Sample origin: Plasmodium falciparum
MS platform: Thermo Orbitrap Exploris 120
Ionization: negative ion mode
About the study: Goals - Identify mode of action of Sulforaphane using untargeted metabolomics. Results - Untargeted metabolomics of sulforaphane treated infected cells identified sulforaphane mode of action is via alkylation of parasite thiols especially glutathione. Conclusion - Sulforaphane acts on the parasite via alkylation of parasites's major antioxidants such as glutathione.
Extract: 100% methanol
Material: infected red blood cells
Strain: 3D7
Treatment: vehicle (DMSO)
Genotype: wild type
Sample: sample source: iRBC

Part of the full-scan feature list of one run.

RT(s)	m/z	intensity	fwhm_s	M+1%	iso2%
805	928.687	8.4e4	21	-	-
806	272.883	1.9e5	5	-	-
806	680.768	1.4e5	7	-	-
806	192.911	7.8e4	8	-	-
806	998.661	7.5e4	14	-	-
807	767.736	1.3e5	22	43	-
807	621.796	7.7e4	21	-	-
809	822.721	6.7e4	23	-	-
810	555.808	2.6e5	26	-	-
810	195.906	2.5e5	5	-	-
810	569.265	2.2e5	5	-	-
810	143.916	1.1e5	11	-	-
810	292.203	7.0e4	61	-	-
810	568.814	9.1e4	16	-	-
811	661.772	2.2e5	27	26	-
811	429.847	1.4e5	21	-	-
811	674.778	8.3e4	19	-	-
811	409.867	7.5e4	22	-	-
812	396.861	2.9e5	26	-	-
812	736.746	8.5e4	20	-	-
812	604.783	6.8e4	30	-	-
813	449.843	2.5e5	30	-	-
813	630.783	1.8e5	16	-	-
813	482.829	1.5e5	27	-	-
814	860.701	1.1e5	20	-	-
814	384.876	9.7e4	23	-	-
815	376.865	3.0e5	23	-	-
815	670.755	1.9e5	21	-	-
815	476.837	8.4e4	32	-	-
816	323.883	1.6e5	22	-	-
817	458.826	1.3e5	21	-	-
817	776.720	8.6e4	26	-	-
817	515.831	7.5e4	25	51	-
817	373.885	7.3e4	27	-	-
818	659.762	1.0e5	11	-	-
818	577.800	9.6e4	21	-	-
818	548.817	7.0e4	22	-	-
819	564.791	1.9e5	23	-	-
819	597.794	1.0e5	15	-	-
820	683.764	9.4e4	14	-	-
820	495.835	8.4e4	15	-	-
820	230.530	7.4e4	13	-	-
820	356.885	7.4e4	18	-	-
820	462.849	7.0e4	22	-	-
820	524.815	6.6e4	16	-	-
821	303.903	7.0e4	22	-	-
821	606.779	6.8e4	15	-	-
822	604.070	2.4e5	13	20	-
822	354.061	1.2e5	12	-	-
822	544.812	1.1e5	11	-	-
822	500.816	7.3e4	14	-	-
822	626.052	7.1e4	14	-	-
823	418.851	1.6e5	11	-	-
823	471.833	1.2e5	11	-	-
823	330.880	1.1e5	21	-	-
823	365.869	1.1e5	13	-	-
823	312.887	8.4e4	14	-	-
823	447.830	7.3e4	12	-	-
823	414.845	7.1e4	11	-	-
824	332.883	9.6e4	13	-	-
824	438.847	8.2e4	12	-	-
825	436.835	2.2e5	14	-	-
825	385.865	1.7e5	12	-	-
825	648.763	8.8e4	10	-	-
825	221.155	8.6e4	143	-	-
826	542.798	1.1e5	12	-	-
826	476.827	9.8e4	15	-	-
827	330.871	2.1e5	15	-	-
828	96.960	4.9e5	7	-	-
828	472.811	7.4e4	11	-	-
830	370.863	1.9e5	16	-	-
830	422.088	1.4e5	9	15	-
831	173.009	4.7e5	12	6	-
831	172.958	3.6e5	35	-	-
831	85.029	9.8e4	24	-	-
831	533.253	7.4e4	34	-	-
832	195.906	6.0e5	4	-	-
832	272.883	2.8e5	4	-	-
832	117.929	1.7e5	6	-	-
832	192.911	1.5e5	6	-	-
832	134.895	1.0e5	6	-	-
832	300.875	8.1e4	17	-	-
832	406.830	7.8e4	8	-	-
832	196.903	7.2e4	9	-	-
833	402.814	7.0e4	9	-	-
833	154.947	6.8e4	41	-	-
834	264.899	2.9e5	17	-	-
834	158.934	2.2e5	13	-	-
834	260.883	1.3e5	12	-	-
834	366.837	7.8e4	9	-	-
835	224.906	3.1e5	17	-	-
835	129.019	2.0e5	14	-	-
835	238.901	1.2e5	13	-	-
835	300.866	1.2e5	10	-	-
835	402.805	7.2e4	7	-	-
836	88.988	3.3e5	15	-	-
836	260.873	2.7e5	8	-	-
836	238.891	2.0e5	9	-	-
836	358.841	1.0e5	7	-	-
836	380.832	8.2e4	9	-	-
836	304.079	6.7e4	10	-	-
837	175.025	5.0e5	7	7	-
837	118.942	3.3e5	13	-	-
837	358.850	8.8e4	8	-	-
837	157.014	7.6e4	6	-	-
837	380.823	7.3e4	8	-	-
838	216.909	5.4e5	8	-	-
838	194.927	2.1e5	7	-	-
838	336.859	1.4e5	7	-	-
838	541.324	1.3e5	6	25	-
838	111.009	1.1e5	6	-	-
838	174.937	1.1e5	6	-	-
838	547.317	9.6e4	15	-	-
838	336.868	8.9e4	9	-	-
838	98.956	8.8e4	9	-	-
839	549.296	6.4e5	6	26	-
839	729.521	5.6e5	15	40	11
839	115.004	3.5e5	16	-	-
839	149.009	2.8e5	7	-	-
839	138.971	1.5e5	6	-	-
839	171.030	1.5e5	9	-	-
839	585.351	1.2e5	9	28	-
839	71.014	1.1e5	68	-	-
839	205.035	1.0e5	7	-	-
839	775.465	9.5e4	7	43	-
839	216.919	9.4e4	14	-	-
839	448.230	9.3e4	11	-	-
839	173.045	8.2e4	23	-	-
839	203.056	6.7e4	15	-	-
840	165.019	5.7e5	19	10	-
840	743.537	3.6e5	14	40	9
840	548.311	1.0e5	12	-	-
840	131.035	9.6e4	20	-	-
840	591.343	6.8e4	13	-	-
841	570.268	3.9e5	4	-	-
841	147.030	9.2e4	18	-	-
841	278.188	8.7e4	73	-	-
841	280.873	8.7e4	12	-	-
841	647.242	8.5e4	5	-	-
841	238.108	7.3e4	52	-	-
842	96.970	6.3e5	6	-	-
842	757.552	1.4e5	17	43	-
842	240.880	1.2e5	11	-	-
842	103.004	8.2e4	39	-	-
842	531.255	8.0e4	36	-	-
843	310.878	7.5e4	10	-	-
844	740.499	3.7e5	62	41	-
844	713.474	1.9e5	17	38	30
844	244.906	1.9e5	10	-	-
844	320.978	1.2e5	9	-	-
844	174.908	9.5e4	12	-	-
845	204.913	2.1e5	10	-	-
845	166.984	1.6e5	35	-	-
845	164.035	1.1e5	28	-	-
845	240.890	7.7e4	10	-	-
845	296.856	7.0e4	8	-	-
846	326.851	1.4e5	9	-	-
847	195.906	3.8e5	4	-	-
847	178.934	7.7e4	10	-	-
848	260.880	2.6e5	9	-	-
848	256.864	1.2e5	10	-	-
849	138.941	1.3e5	15	-	-
849	312.830	8.0e4	8	-	-
849	382.818	7.6e4	7	-	-
850	95.986	4.1e5	5	-	-
850	342.825	1.8e5	9	-	-
850	222.885	8.1e4	11	-	-
851	220.887	5.3e5	12	-	-
851	398.792	1.1e5	9	-	-
851	278.852	8.7e4	16	-	-
852	139.975	2.4e5	6	-	-
853	276.854	4.1e5	13	-	-
853	480.737	1.1e5	9	-	-
853	451.345	6.6e4	12	-	-
854	358.799	3.4e5	13	-	-
854	154.062	1.1e5	46	-	-
854	498.710	9.8e4	16	-	-
854	416.764	7.5e4	14	-	-
854	194.906	2.5e5	3	-	-
854	414.766	2.3e5	14	-	-
854	272.838	1.2e5	15	-	-
854	399.250	1.1e5	57	-	-
855	596.669	1.0e5	15	-	-
855	360.797	9.1e4	16	-	-
856	496.712	2.0e5	15	-	-
856	328.804	7.6e4	14	-	-
857	634.624	8.2e4	21	-	-
857	458.756	7.5e4	14	-	-
859	118.918	9.1e4	10	-	-
863	451.347	7.0e4	15	-	-
864	451.308	6.7e4	55	-	-
865	752.552	1.3e5	24	-	-
865	570.650	7.8e4	27	-	-
866	514.334	3.1e5	27	-	-
866	650.598	2.3e5	28	-	-
866	75.278	1.1e5	41	-	-
866	763.575	7.8e4	17	-	-
866	524.708	1.1e5	18	-	-
867	638.684	9.8e4	26	-	-
867	392.784	9.1e4	30	-	-
867	776.597	8.5e4	24	-	-
868	162.947	1.7e5	27	-	-
868	850.510	1.4e5	22	-	-
868	644.641	1.4e5	20	-	-
868	663.619	1.0e5	18	-	-
868	298.861	8.9e4	31	-	-
868	593.663	8.5e4	25	-	-
868	914.509	7.9e4	16	-	-
868	836.599	7.6e4	23	-	-
868	516.681	7.5e4	24	-	-
868	662.619	7.0e4	19	-	-
868	744.597	6.7e4	23	-	-
869	430.740	6.2e5	31	5	41
869	436.774	5.5e5	32	-	-
869	376.771	4.7e5	31	-	-
869	294.826	4.3e5	32	-	-
869	514.683	3.4e5	28	-	-
869	674.642	3.3e5	28	28	55
869	536.730	2.5e5	29	-	-
869	679.504	2.2e5	48	20	-
869	476.727	2.0e5	30	-	-
869	636.686	1.8e5	32	-	-
869	74.968	1.4e5	27	-	-
869	576.684	1.3e5	28	-	-
869	812.554	1.3e5	26	-	-
869	156.913	1.3e5	22	-	-
869	254.872	1.2e5	28	-	-
869	814.553	1.2e5	26	-	-
869	141.974	1.0e5	27	-	-
869	320.062	9.8e4	7	-	-
869	643.641	9.7e4	22	-	-
869	695.619	8.0e4	22	-	-
870	474.730	4.5e5	31	-	-
870	612.642	3.9e5	28	-	-
870	574.686	3.0e5	28	-	-
870	712.598	2.5e5	23	-	-
870	614.640	2.3e5	28	11	-
870	888.466	1.3e5	27	-	-
870	694.619	1.1e5	17	-	-
870	525.707	9.4e4	21	-	-
870	260.906	9.1e4	17	-	-
870	928.420	7.9e4	23	-	-
870	874.555	7.5e4	16	52	-
870	398.818	7.0e4	30	-	-
871	172.926	1.7e5	20	-	-
871	750.554	1.6e5	25	39	-
871	224.166	1.6e5	53	23	-
871	594.663	1.2e5	24	-	-
871	732.575	9.0e4	16	59	-
871	725.619	8.4e4	19	-	-
871	794.575	7.9e4	16	-	-
872	512.685	6.8e5	31	5	-
872	216.916	2.5e5	19	-	-
872	714.596	1.7e5	25	-	-
872	200.903	1.6e5	20	-	-
872	890.465	1.4e5	23	-	-
872	568.652	1.2e5	27	-	-
872	625.663	1.1e5	23	-	-
872	876.553	8.3e4	18	-	-
872	119.002	8.3e4	24	-	-
872	210.882	8.2e4	28	-	-
872	1026.378	7.4e4	19	-	-
872	378.769	6.8e4	29	-	-
873	713.597	1.1e5	19	-	-
873	774.598	9.6e4	23	-	-
873	788.509	9.5e4	25	-	-
873	645.640	8.3e4	20	40	-
873	926.421	7.7e4	24	-	-
874	118.958	4.1e5	26	-	-
874	852.509	1.4e5	18	-	-
874	736.643	8.7e4	24	-	-
875	575.685	1.2e5	22	-	-
875	790.508	9.1e4	23	-	-
875	813.553	8.4e4	20	-	-
876	693.619	8.3e4	21	-	-
876	682.597	6.7e4	9	53	-
877	438.771	1.7e5	35	-	-
877	624.664	1.0e5	21	-	-
877	1028.376	7.3e4	24	-	-
877	652.596	1.6e5	26	-	-
877	538.728	1.1e5	34	-	-
877	726.620	6.8e4	17	-	-
881	455.735	6.8e4	24	-	-
882	451.350	7.4e4	14	-	-
885	451.313	8.9e4	7	-	-
889	165.041	1.5e5	7	-	-
892	358.799	2.6e5	16	-	-
893	276.854	2.9e5	16	-	-
893	294.851	8.5e4	13	-	-
895	488.309	4.6e5	39	-	-
895	226.164	3.5e5	121	-	-
896	220.887	3.5e5	16	-	-
896	342.825	9.2e4	11	-	-
897	165.041	1.5e5	8	-	-
897	254.863	9.0e4	18	-	-
898	172.958	3.3e5	7	-	-
899	307.151	6.7e5	16	12	-
899	489.303	5.7e5	38	28	-
899	386.238	3.4e5	40	-	-
899	260.880	1.0e5	13	-	-
900	204.913	7.7e4	18	-	-
900	172.917	7.6e4	18	-	-
900	195.051	7.0e4	29	-	-
902	172.958	5.0e5	5	-	-
902	238.889	7.2e4	12	-	-
903	201.136	6.9e4	11	-	-
904	611.403	1.1e5	40	37	-
906	547.317	8.2e4	23	-	-
907	172.958	5.9e5	11	-	-
907	548.312	8.6e4	23	-	-
908	76.970	2.9e5	54	-	-
908	478.791	9.7e4	7	-	-
908	729.521	8.3e4	20	-	-
909	191.020	5.5e5	9	-	-
909	165.019	5.3e5	164	-	-
909	398.824	1.3e5	8	-	-
912	356.814	1.2e5	7	-	-
912	358.838	8.1e4	7	-	-
913	340.840	2.5e5	9	-	-
913	173.045	1.0e5	30	-	-
913	190.044	7.6e4	21	-	-
914	362.822	8.2e4	7	-	-
915	74.994	1.2e5	169	-	-
916	203.056	7.4e4	137	-	-
918	172.958	6.0e5	7	-	-
918	166.984	2.7e5	28	-	-
918	173.957	6.6e4	27	-	-
919	154.947	9.3e4	24	-	-
920	569.265	7.0e5	8	35	7
920	131.083	3.5e5	6	5	-
920	121.041	1.6e5	30	-	-
922	171.030	6.8e4	21	-	-
923	175.025	8.0e4	47	-	-
923	134.017	7.5e4	56	-	-
924	196.976	2.4e5	7	-	-
924	111.009	1.8e5	12	-	-
924	114.934	8.4e4	19	-	-
924	196.903	8.0e4	17	-	-
924	226.987	7.6e4	6	-	-
925	196.895	3.1e5	8	-	-
925	276.847	2.6e5	11	-	-
925	149.009	2.6e5	13	-	-
925	143.916	2.1e5	12	-	-
925	274.872	1.5e5	8	-	-
925	522.755	1.5e5	8	-	-
925	300.854	1.0e5	11	-	-
925	298.829	9.8e4	12	-	-
925	196.885	9.7e4	6	-	-
925	469.186	9.6e4	7	-	-
925	516.747	9.5e4	7	-	-
925	483.202	7.9e4	7	-	-
925	210.992	6.9e4	8	-	-
926	549.296	4.5e5	7	24	-
926	500.773	4.0e5	6	-	-
926	298.858	2.8e5	6	-	-
926	174.937	2.5e5	6	-	-
926	257.865	2.2e5	7	-	-
926	260.867	1.8e5	8	-	-
926	278.872	1.7e5	11	16	15
926	394.846	1.7e5	5	-	-
926	276.839	1.5e5	11	-	-
926	252.915	1.3e5	6	-	-
926	376.836	1.2e5	5	-	-
926	118.942	1.1e5	10	-	-
926	338.817	9.8e4	6	-	-
926	271.858	9.5e4	9	-	-
926	194.927	8.5e4	5	-	-
926	138.971	8.3e4	10	-	-
926	357.141	7.6e4	6	-	-
927	249.876	3.2e5	8	-	-
927	268.856	1.9e5	7	-	-
927	121.041	1.7e5	5	-	-
927	165.041	1.6e5	28	-	-
927	282.856	1.5e5	12	-	-
927	358.850	1.2e5	12	-	-
927	264.952	8.4e4	22	-	-
927	138.932	8.3e4	10	-	-
927	152.986	8.0e4	10	-	-
927	279.847	7.8e4	9	-	-
927	158.926	7.1e4	7	-	-
929	195.906	6.4e5	19	-	-
929	216.854	3.1e5	4	-	-
929	272.883	2.4e5	21	-	-
929	294.831	2.2e5	5	-	-
929	117.929	2.1e5	23	8	-
929	192.911	1.7e5	20	-	-
929	273.883	7.1e4	12	-	-
931	174.947	7.0e4	13	-	-
934	172.958	4.8e5	5	-	-
936	112.937	8.3e4	11	-	-
939	263.097	2.9e5	29	13	-
941	569.265	4.4e5	16	38	-
943	165.041	1.6e5	10	-	-
946	320.062	8.1e4	11	-	-
946	241.086	6.7e4	13	-	-
946	487.306	7.3e5	41	25	30
946	597.435	3.7e5	11	26	-
946	313.186	2.5e5	11	16	-
946	313.089	1.8e5	10	-	-
946	713.474	9.1e4	13	40	36
